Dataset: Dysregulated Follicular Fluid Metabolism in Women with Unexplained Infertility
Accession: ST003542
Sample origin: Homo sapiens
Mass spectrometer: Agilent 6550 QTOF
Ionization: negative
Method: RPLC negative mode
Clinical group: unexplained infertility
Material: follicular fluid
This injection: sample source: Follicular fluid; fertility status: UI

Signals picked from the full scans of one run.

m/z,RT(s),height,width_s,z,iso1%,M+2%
264.7803,978,4.3e3,235,-,-,-
489.0035,982,5.0e3,307,-,-,-
529.0063,982,4.8e3,296,-,-,-
519.0070,982,4.5e3,304,-,-,-
775.0198,982,3.9e3,302,-,-,-
743.0190,982,3.8e3,287,-,-,-
763.0193,982,3.5e3,311,-,-,-
823.0230,982,3.2e3,330,-,-,-
262.7830,986,6.1e3,240,-,-,-
336.9965,986,6.1e3,265,-,-,-
244.9848,986,6.0e3,60,-,-,-
290.9871,986,5.9e3,31,-,-,-
339.0002,986,5.5e3,77,-,-,-
272.9949,986,5.5e3,28,-,-,-
523.0044,986,5.4e3,278,-,-,-
487.0059,986,5.2e3,296,-,-,-
479.0048,986,4.7e3,304,-,-,-
499.0044,986,4.5e3,312,-,-,-
597.0112,986,4.4e3,299,-,-,-
585.0093,986,4.1e3,311,-,-,-
695.0139,986,4.1e3,320,-,-,-
631.0092,986,4.1e3,335,-,-,-
657.0130,986,4.0e3,311,-,-,-
791.0217,986,3.6e3,311,-,-,-
789.0203,986,3.5e3,263,-,-,-
829.0237,986,3.3e3,302,-,-,-
907.0275,986,3.1e3,278,-,-,-
265.1472,990,5.2e4,42,1,12,-
339.1992,990,2.4e4,29,1,24,-
293.1780,990,2.3e4,295,1,15,-
421.2259,990,1.8e4,252,1,23,-
204.9898,990,1.2e4,258,-,-,-
266.9892,990,1.2e4,236,-,-,-
242.9871,990,1.2e4,257,-,-,-
180.9896,990,1.2e4,253,-,-,-
116.9952,990,1.1e4,278,-,-,-
254.9883,990,1.0e4,259,-,-,-
309.1731,990,9.9e3,24,-,-,-
192.9895,990,9.8e3,253,-,-,-
230.9887,990,9.2e3,257,-,-,-
218.9897,990,9.0e3,245,-,-,-
216.9900,990,8.8e3,272,-,-,-
280.9912,990,7.9e3,262,-,-,-
170.9876,990,7.9e3,262,-,-,-
356.9969,990,7.3e3,284,-,-,-
324.9951,990,7.2e3,265,-,-,-
316.9913,990,7.1e3,269,-,-,-
228.9913,990,7.0e3,275,-,-,-
298.9961,990,6.9e3,256,-,-,-
248.9946,990,6.9e3,269,-,-,-
358.9966,990,6.8e3,272,-,-,-
368.9980,990,6.7e3,272,-,-,-
401.0023,990,6.7e3,272,-,-,-
292.9885,990,6.6e3,265,-,-,-
380.9964,990,6.5e3,299,-,-,-
220.9854,990,6.4e3,269,-,-,-
286.9944,990,6.3e3,275,-,-,-
318.9952,990,6.3e3,275,-,-,-
354.9967,990,6.3e3,277,-,-,-
419.0008,990,6.3e3,282,-,-,-
423.0019,990,6.3e3,294,-,-,-
417.0000,990,6.2e3,284,-,-,-
374.9967,990,6.2e3,294,-,-,-
350.9992,990,6.1e3,278,-,-,-
440.9999,990,6.1e3,278,-,-,-
330.9940,990,6.1e3,272,-,-,-
332.9960,990,6.1e3,277,-,-,-
300.9972,990,6.0e3,265,-,-,-
276.9940,990,5.9e3,278,-,-,-
278.9912,990,5.9e3,256,-,-,-
439.0025,990,5.9e3,272,-,-,-
473.0022,990,5.9e3,289,-,-,-
236.9929,990,5.8e3,268,-,-,-
430.9984,990,5.8e3,278,-,-,-
130.9923,990,5.8e3,238,-,-,-
408.9982,990,5.7e3,293,-,-,-
306.9959,990,5.7e3,277,-,-,-
200.9980,990,5.7e3,253,-,-,-
396.9987,990,5.6e3,296,-,-,-
505.0034,990,5.6e3,284,-,-,-
376.9981,990,5.6e3,285,-,-,-
240.9917,990,5.6e3,269,-,-,-
421.0034,990,5.5e3,275,-,-,-
386.9991,990,5.5e3,282,-,-,-
360.9975,990,5.5e3,282,-,-,-
178.9934,990,5.4e3,278,-,-,-
326.9959,990,5.4e3,260,-,-,-
394.9987,990,5.4e3,277,-,-,-
406.9996,990,5.3e3,302,-,-,-
384.9985,990,5.3e3,281,-,-,-
224.9965,990,5.3e3,265,-,-,-
389.0004,990,5.2e3,281,-,-,-
501.0057,990,5.2e3,282,-,-,-
310.9949,990,5.1e3,84,-,-,-
250.9964,990,5.1e3,257,-,-,-
463.0042,990,5.0e3,302,-,-,-
371.0005,990,5.0e3,29,-,-,-
262.9945,990,4.9e3,95,-,-,-
447.0030,990,4.9e3,283,-,-,-
226.9955,990,4.9e3,265,-,-,-
258.9952,990,4.8e3,174,-,-,-
364.9979,990,4.8e3,282,-,-,-
555.0076,990,4.8e3,301,-,-,-
481.0008,990,4.7e3,314,-,-,-
637.0116,990,4.6e3,302,-,-,-
194.9887,990,4.6e3,257,-,-,-
208.9849,990,4.5e3,256,-,-,-
665.0160,990,4.5e3,287,-,-,-
274.9953,990,4.4e3,272,-,-,-
609.0120,990,4.3e3,322,-,-,-
186.9977,990,4.2e3,275,-,-,-
649.0132,990,4.2e3,315,-,-,-
256.9940,990,4.1e3,126,-,-,-
337.2043,990,4.0e3,248,-,-,-
288.9995,990,3.9e3,264,-,-,-
725.0177,990,3.8e3,330,-,-,-
759.0205,990,3.8e3,333,-,-,-
190.9939,990,3.7e3,281,-,-,-
765.0215,990,3.7e3,284,-,-,-
212.9966,990,3.5e3,85,-,-,-
833.0229,990,3.3e3,299,-,-,-
869.0238,990,3.1e3,325,-,-,-
325.1837,994,4.6e4,20,1,18,5
311.1681,994,3.9e4,20,1,16,-
297.1521,994,1.2e4,20,-,-,-
110.9754,994,6.6e3,16,-,-,-
465.3039,994,5.8e3,20,-,-,-
353.1999,994,5.2e3,52,-,-,-
291.0043,994,5.1e3,31,-,-,-
146.9876,994,4.0e3,269,-,-,-
142.9924,994,4.0e3,260,-,-,-
128.9960,994,3.9e3,274,-,-,-
168.9910,994,3.7e3,256,-,-,-
144.8692,998,9.4e4,247,-,-,-
146.8663,998,8.9e4,247,-,-,-
128.8915,998,4.7e4,228,1,12,107
148.8630,998,2.7e4,249,-,-,-
132.8859,998,2.1e4,233,1,8,-
134.8934,998,2.1e4,148,-,-,-
155.9103,998,2.0e4,16,-,-,-
153.8680,998,1.6e4,132,-,-,-
256.7660,998,1.5e4,24,-,-,-
157.9075,998,1.5e4,16,-,-,-
155.8652,998,1.1e4,62,-,-,-
258.7632,998,1.0e4,24,-,-,-
254.7691,998,1.0e4,24,-,-,-
136.8910,998,6.9e3,140,-,-,-
229.8815,998,5.4e3,20,-,-,-
150.8600,998,5.1e3,242,-,-,-
164.9267,998,3.8e3,27,-,-,-
231.8783,998,3.8e3,17,-,-,-
260.7614,998,3.5e3,110,-,-,-
138.9202,998,3.0e3,174,-,-,-
197.8076,1002,3.9e5,42,-,-,-
195.8106,1002,3.2e5,42,-,-,-
160.8413,1002,1.7e5,66,1,5,98
199.8044,1002,1.7e5,42,-,-,-
164.8363,1002,5.9e4,296,-,-,-
172.8376,1002,4.0e4,20,1,11,85
201.8011,1002,3.3e4,44,-,-,-
193.8144,1002,1.5e4,44,-,-,-
166.8343,1002,1.2e4,258,-,-,-
158.8456,1002,8.6e3,73,-,-,-
198.8075,1002,7.5e3,44,-,-,-
196.8103,1002,5.7e3,53,-,-,-
185.8741,1002,4.0e3,38,-,-,-
115.9200,1002,3.9e3,191,-,-,-
200.8044,1002,3.8e3,42,-,-,-
116.9273,1002,3.2e3,33,-,-,-
170.8326,1006,3.0e4,30,1,6,-
168.8351,1006,2.0e4,30,-,-,-
176.8350,1006,1.1e4,25,1,14,13
159.8445,1006,5.8e3,222,-,-,-
156.8946,1016,9.9e3,46,-,-,-
558.3296,1016,8.1e3,18,1,29,32
540.3294,1016,3.7e3,20,1,29,-
508.3384,1016,3.5e3,18,1,28,-
578.3002,1016,3.3e3,20,1,31,45
530.3010,1018,3.5e4,18,1,24,35
480.3086,1018,2.1e4,18,1,26,5
154.8976,1018,1.4e4,47,-,-,-
554.3005,1018,8.9e3,20,1,30,-
556.3088,1018,5.7e3,18,1,26,-
504.3080,1018,4.9e3,18,1,27,-
141.8892,1018,3.2e3,52,-,-,-
134.8645,1041,3.8e3,48,-,-,-
132.8671,1043,3.7e3,34,-,-,-
176.9251,1043,3.3e3,11,-,-,-
150.8859,1046,1.4e4,16,-,-,-
152.8828,1047,1.1e4,18,-,-,-
158.9187,1048,2.9e3,30,-,-,-
134.9164,1049,4.1e3,30,-,-,-
132.9201,1051,5.5e3,39,-,-,-
154.8926,1052,4.1e3,6,-,-,-
142.9482,1052,3.9e3,36,-,-,-
174.9206,1053,4.9e3,36,-,-,-
192.9305,1058,5.6e3,36,-,-,-
210.8970,1058,3.2e3,31,-,-,-
156.9541,1059,7.7e3,39,-,-,-
172.9247,1059,3.3e3,34,-,-,-
